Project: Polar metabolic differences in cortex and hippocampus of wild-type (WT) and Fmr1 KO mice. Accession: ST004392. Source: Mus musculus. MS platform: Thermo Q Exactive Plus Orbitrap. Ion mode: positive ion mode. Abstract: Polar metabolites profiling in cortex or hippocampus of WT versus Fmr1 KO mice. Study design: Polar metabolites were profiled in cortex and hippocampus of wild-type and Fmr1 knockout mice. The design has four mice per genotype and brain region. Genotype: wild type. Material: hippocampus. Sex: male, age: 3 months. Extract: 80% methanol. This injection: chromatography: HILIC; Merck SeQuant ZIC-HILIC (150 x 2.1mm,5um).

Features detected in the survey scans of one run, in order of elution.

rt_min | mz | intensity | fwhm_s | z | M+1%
9.77 | 335.073 | 2.9e5 | 19 | - | -
9.77 | 438.842 | 1.4e5 | 16 | - | -
9.77 | 109.029 | 1.2e5 | 13 | - | -
9.80 | 116.071 | 4.9e5 | 6 | - | -
9.80 | 735.849 | 3.9e5 | 34 | - | -
9.80 | 813.306 | 2.4e5 | 16 | - | -
9.80 | 813.413 | 2.4e5 | 17 | - | -
9.80 | 672.212 | 2.4e5 | 11 | - | -
9.80 | 702.676 | 1.7e5 | 32 | - | -
9.80 | 224.078 | 1.3e5 | 19 | - | -
9.80 | 746.634 | 1.2e5 | 13 | - | -
9.80 | 150.027 | 8.1e4 | 9 | - | -
9.82 | 621.067 | 4.9e5 | 23 | - | -
9.82 | 285.121 | 4.4e5 | 33 | - | -
9.82 | 216.087 | 3.5e5 | 20 | - | -
9.82 | 736.087 | 3.2e5 | 14 | - | -
9.82 | 171.005 | 1.2e5 | 11 | - | -
9.87 | 772.890 | 2.2e5 | 26 | - | -
9.87 | 702.447 | 2.0e5 | 19 | - | -
9.87 | 309.075 | 1.2e5 | 14 | - | -
9.87 | 134.027 | 1.1e5 | 16 | - | -
9.87 | 225.070 | 9.0e4 | 10 | - | -
9.87 | 111.044 | 8.0e4 | 13 | - | -
9.89 | 437.133 | 2.5e5 | 23 | - | -
9.89 | 243.026 | 1.8e5 | 37 | - | -
9.89 | 74.061 | 1.8e5 | 147 | - | -
9.94 | 702.584 | 5.5e5 | 9 | - | -
9.94 | 702.628 | 3.2e5 | 7 | - | -
9.94 | 735.753 | 2.8e5 | 24 | - | -
9.94 | 316.079 | 2.0e5 | 20 | - | -
9.94 | 772.591 | 1.8e5 | 19 | - | -
9.94 | 843.601 | 1.7e5 | 17 | - | -
9.96 | 621.819 | 3.7e5 | 44 | - | -
9.96 | 621.945 | 2.8e5 | 4 | - | -
9.96 | 219.005 | 1.2e5 | 16 | - | -
9.99 | 214.091 | 5.7e5 | 133 | - | -
9.99 | 772.690 | 4.0e5 | 11 | - | -
9.99 | 735.800 | 3.6e5 | 14 | - | -
9.99 | 562.154 | 2.9e5 | 19 | - | -
9.99 | 529.970 | 2.4e5 | 20 | - | -
9.99 | 671.950 | 2.0e5 | 17 | - | -
9.99 | 303.047 | 2.0e5 | 14 | - | -
9.99 | 892.916 | 1.9e5 | 13 | - | -
9.99 | 273.037 | 1.3e5 | 13 | - | -
9.99 | 706.225 | 1.2e5 | 21 | - | -
10.01 | 813.518 | 2.2e5 | 9 | - | -
10.01 | 191.066 | 2.2e5 | 21 | - | -
10.01 | 828.756 | 1.9e5 | 40 | - | -
10.01 | 933.827 | 1.4e5 | 10 | - | -
10.01 | 176.038 | 1.4e5 | 16 | - | -
10.01 | 152.071 | 1.3e5 | 95 | - | -
10.01 | 129.055 | 1.2e5 | 52 | - | -
10.04 | 735.992 | 3.9e5 | 13 | - | -
10.04 | 359.085 | 3.3e5 | 14 | - | -
10.04 | 827.753 | 2.1e5 | 31 | - | -
10.04 | 706.078 | 1.8e5 | 24 | - | -
10.04 | 131.118 | 1.2e5 | 50 | - | -
10.04 | 589.043 | 1.0e5 | 10 | - | -
10.06 | 828.088 | 7.4e5 | 24 | - | -
10.06 | 827.920 | 6.0e5 | 26 | 3 | 95
10.06 | 736.181 | 3.7e5 | 13 | - | -
10.06 | 584.088 | 3.2e5 | 20 | - | -
10.06 | 813.464 | 2.7e5 | 39 | - | -
10.06 | 122.081 | 2.5e5 | 141 | - | -
10.06 | 813.253 | 2.4e5 | 16 | - | -
10.06 | 75.100 | 2.3e5 | 138 | - | -
10.06 | 198.097 | 2.1e5 | 13 | - | -
10.06 | 993.504 | 1.7e5 | 29 | - | -
10.06 | 654.060 | 1.7e5 | 21 | - | -
10.08 | 735.897 | 5.0e5 | 14 | - | -
10.08 | 672.080 | 2.5e5 | 24 | - | -
10.08 | 702.400 | 2.3e5 | 10 | - | -
10.08 | 308.084 | 1.7e5 | 19 | - | -
10.08 | 78.881 | 1.2e5 | 27 | - | -
10.11 | 422.036 | 4.5e5 | 20 | - | -
10.11 | 702.628 | 4.3e5 | 7 | - | -
10.11 | 813.413 | 2.4e5 | 11 | - | -
10.11 | 212.091 | 1.7e5 | 26 | - | -
10.11 | 244.066 | 1.5e5 | 19 | - | -
10.11 | 78.897 | 1.0e5 | 29 | - | -
10.13 | 702.857 | 1.0e5 | 13 | - | -
10.15 | 291.130 | 7.2e5 | 17 | - | -
10.15 | 709.648 | 6.4e5 | 43 | 1 | 38
10.15 | 265.111 | 3.2e5 | 34 | - | -
10.15 | 772.640 | 3.1e5 | 9 | - | -
10.15 | 702.538 | 2.8e5 | 47 | - | -
10.15 | 744.082 | 2.2e5 | 24 | - | -
10.15 | 772.490 | 2.0e5 | 14 | 2 | 107
10.15 | 772.540 | 1.8e5 | 11 | - | -
10.15 | 452.151 | 1.8e5 | 14 | - | -
10.18 | 668.155 | 2.9e5 | 19 | - | -
10.18 | 884.787 | 1.6e5 | 22 | - | -
10.18 | 200.184 | 1.2e5 | 84 | - | -
10.20 | 828.422 | 5.2e5 | 39 | - | -
10.20 | 408.161 | 3.9e5 | 23 | - | -
10.20 | 736.039 | 3.5e5 | 22 | - | -
10.20 | 215.154 | 3.3e5 | 13 | - | -
10.20 | 813.516 | 2.5e5 | 14 | - | -
10.20 | 813.307 | 1.7e5 | 13 | - | -
10.20 | 122.071 | 1.7e5 | 40 | - | -
10.20 | 442.042 | 1.3e5 | 20 | - | -
10.20 | 239.148 | 1.1e5 | 134 | - | -
10.23 | 346.125 | 1.3e5 | 13 | - | -
10.25 | 727.122 | 3.1e5 | 16 | 1 | 34
10.25 | 427.095 | 2.7e5 | 22 | - | -
10.25 | 205.118 | 1.9e5 | 14 | - | -
10.25 | 621.944 | 1.6e5 | 11 | - | -
10.25 | 388.342 | 1.3e5 | 81 | - | -
10.25 | 475.203 | 1.2e5 | 10 | - | -
10.25 | 131.118 | 1.1e5 | 76 | - | -
10.25 | 135.030 | 9.4e4 | 16 | - | -
10.27 | 386.047 | 4.2e5 | 20 | - | -
10.27 | 672.036 | 2.5e5 | 9 | - | -
10.27 | 772.842 | 2.2e5 | 16 | - | -
10.27 | 702.492 | 1.7e5 | 25 | - | -
10.30 | 352.160 | 2.3e5 | 22 | - | -
10.30 | 202.180 | 1.9e5 | 143 | - | -
10.30 | 633.175 | 1.4e5 | 14 | - | -
10.30 | 130.086 | 1.0e5 | 35 | - | -
10.30 | 705.872 | 1.0e5 | 16 | - | -
10.30 | 128.071 | 1.0e5 | 55 | - | -
10.32 | 102.055 | 5.0e5 | 30 | - | -
10.32 | 263.087 | 4.3e5 | 22 | - | -
10.32 | 131.053 | 4.1e5 | 10 | - | -
10.32 | 772.790 | 2.8e5 | 12 | - | -
10.32 | 137.046 | 2.6e5 | 7 | - | -
10.32 | 784.414 | 1.8e5 | 9 | - | -
10.32 | 305.079 | 1.5e5 | 16 | - | -
10.32 | 145.097 | 8.9e4 | 17 | - | -
10.35 | 158.045 | 5.3e5 | 26 | - | -
10.35 | 813.411 | 1.8e5 | 10 | - | -
10.37 | 241.082 | 2.6e5 | 26 | - | -
10.37 | 140.995 | 2.0e5 | 25 | - | -
10.37 | 245.077 | 1.2e5 | 14 | - | -
10.37 | 378.186 | 1.0e5 | 13 | - | -
10.39 | 269.076 | 3.7e5 | 26 | - | -
10.39 | 136.039 | 1.6e5 | 17 | - | -
10.39 | 200.201 | 1.4e5 | 144 | - | -
10.39 | 228.232 | 1.4e5 | 140 | - | -
10.39 | 688.970 | 1.1e5 | 12 | - | -
10.39 | 404.202 | 1.1e5 | 13 | - | -
10.39 | 127.039 | 1.1e5 | 16 | - | -
10.39 | 993.703 | 1.0e5 | 19 | - | -
10.39 | 278.063 | 9.6e4 | 12 | - | -
10.39 | 375.114 | 9.6e4 | 16 | - | -
10.39 | 284.961 | 8.7e4 | 66 | - | -
10.39 | 329.084 | 8.2e4 | 16 | - | -
10.42 | 284.053 | 1.0e5 | 17 | - | -
10.42 | 205.086 | 7.3e4 | 50 | - | -
10.44 | 243.074 | 3.1e5 | 23 | - | -
10.44 | 206.152 | 1.0e5 | 14 | - | -
10.44 | 116.107 | 9.4e4 | 65 | - | -
10.44 | 621.944 | 9.0e4 | 10 | - | -
10.44 | 95.086 | 6.9e4 | 48 | - | -
10.47 | 187.000 | 3.9e5 | 22 | - | -
10.47 | 404.025 | 7.1e4 | 9 | - | -
10.47 | 111.044 | 6.5e4 | 57 | - | -
10.49 | 283.019 | 3.0e5 | 28 | - | -
10.49 | 813.358 | 1.5e5 | 26 | - | -
10.49 | 208.982 | 1.4e5 | 17 | - | -
10.49 | 243.026 | 1.3e5 | 17 | - | -
10.49 | 100.076 | 1.1e5 | 71 | - | -
10.49 | 269.211 | 1.0e5 | 67 | - | -
10.49 | 286.958 | 8.8e4 | 57 | - | -
10.51 | 262.139 | 1.6e5 | 17 | - | -
10.51 | 667.082 | 1.0e5 | 20 | - | -
10.54 | 336.140 | 1.7e5 | 17 | - | -
10.54 | 290.146 | 1.4e5 | 16 | - | -
10.54 | 759.229 | 1.1e5 | 17 | - | -
10.54 | 313.064 | 7.6e4 | 9 | - | -
10.56 | 291.082 | 1.6e5 | 17 | - | -
10.56 | 142.948 | 8.9e4 | 36 | - | -
10.56 | 84.081 | 8.0e4 | 31 | - | -
10.59 | 735.897 | 2.4e5 | 17 | - | -
10.59 | 702.674 | 1.9e5 | 10 | - | -
10.59 | 190.107 | 1.4e5 | 84 | - | -
10.59 | 306.094 | 1.1e5 | 15 | - | -
10.59 | 171.100 | 7.3e4 | 41 | - | -
10.59 | 134.118 | 6.5e4 | 16 | - | -
10.59 | 286.237 | 5.2e4 | 9 | - | -
10.61 | 129.055 | 1.3e5 | 80 | - | -
10.61 | 94.066 | 8.4e4 | 17 | - | -
10.61 | 80.050 | 7.1e4 | 15 | - | -
10.61 | 784.083 | 6.5e4 | 12 | - | -
10.64 | 262.040 | 1.0e5 | 22 | - | -
10.66 | 736.136 | 1.1e5 | 19 | - | -
10.66 | 840.501 | 1.0e5 | 12 | - | -
10.66 | 339.014 | 6.3e4 | 15 | - | -
10.68 | 355.019 | 7.0e5 | 19 | 1 | 8
10.68 | 301.152 | 1.1e5 | 17 | - | -
10.68 | 377.000 | 9.8e4 | 16 | - | -
10.68 | 124.087 | 7.7e4 | 36 | - | -
10.68 | 96.045 | 7.3e4 | 58 | - | -
10.68 | 118.123 | 7.1e4 | 19 | - | -
10.68 | 131.162 | 6.1e4 | 28 | - | -
10.71 | 279.093 | 2.3e5 | 6 | - | -
10.71 | 183.186 | 2.0e5 | 9 | - | -
10.71 | 284.197 | 1.8e5 | 60 | - | -
10.71 | 702.584 | 1.6e5 | 19 | - | -
10.71 | 735.849 | 1.5e5 | 29 | - | -
